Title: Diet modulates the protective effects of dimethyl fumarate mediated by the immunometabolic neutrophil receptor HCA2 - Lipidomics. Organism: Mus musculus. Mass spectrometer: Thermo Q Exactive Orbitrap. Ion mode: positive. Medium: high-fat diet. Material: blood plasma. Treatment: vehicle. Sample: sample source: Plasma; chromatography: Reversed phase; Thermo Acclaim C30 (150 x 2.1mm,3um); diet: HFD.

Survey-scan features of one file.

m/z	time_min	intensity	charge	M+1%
836.8446	22.41	1.0e6	1	64
955.9082	22.41	9.3e5	-	-
1578.4711	22.41	8.2e5	-	-
920.8505	22.41	6.1e5	-	-
633.5826	22.41	5.7e5	-	-
1994.8489	22.41	5.4e5	1	149
981.8803	22.41	5.1e5	-	-
841.7995	22.41	4.5e5	-	-
1007.8988	22.41	4.4e5	-	-
1023.9556	22.41	3.9e5	-	-
903.8776	22.45	2.3e6	-	-
897.7781	22.45	7.4e5	-	-
876.8757	22.45	5.4e5	-	-
905.8838	22.45	5.2e5	-	-
941.8327	22.45	3.0e5	-	-
870.7591	22.45	2.5e5	-	-
1339.2147	22.45	2.3e5	-	-
894.8886	22.50	8.2e6	1	60
899.8431	22.50	6.2e6	1	62
991.9498	22.50	3.9e6	1	37
1016.9617	22.50	3.2e6	1	73
1042.9775	22.50	1.6e6	1	78
1068.9932	22.50	1.4e6	1	77
960.9368	22.50	1.0e6	1	72
1047.9327	22.50	3.8e5	1	74
902.8906	22.50	3.6e5	-	-
1145.0253	22.50	3.1e5	1	86
881.8338	22.50	2.7e5	-	-
1095.0098	22.55	2.4e6	1	77
995.9021	22.55	1.5e6	-	-
965.9349	22.55	1.4e6	1	34
1021.9176	22.55	9.9e5	1	63
969.8871	22.55	5.8e5	-	-
965.8908	22.55	4.9e5	1	71
986.9526	22.55	3.6e5	1	78
850.8625	22.55	2.8e5	1	67
934.9207	22.60	1.3e6	1	71
939.8763	22.60	1.1e6	1	61
1331.2566	22.64	2.4e6	1	104
1083.0117	22.64	7.3e5	1	77
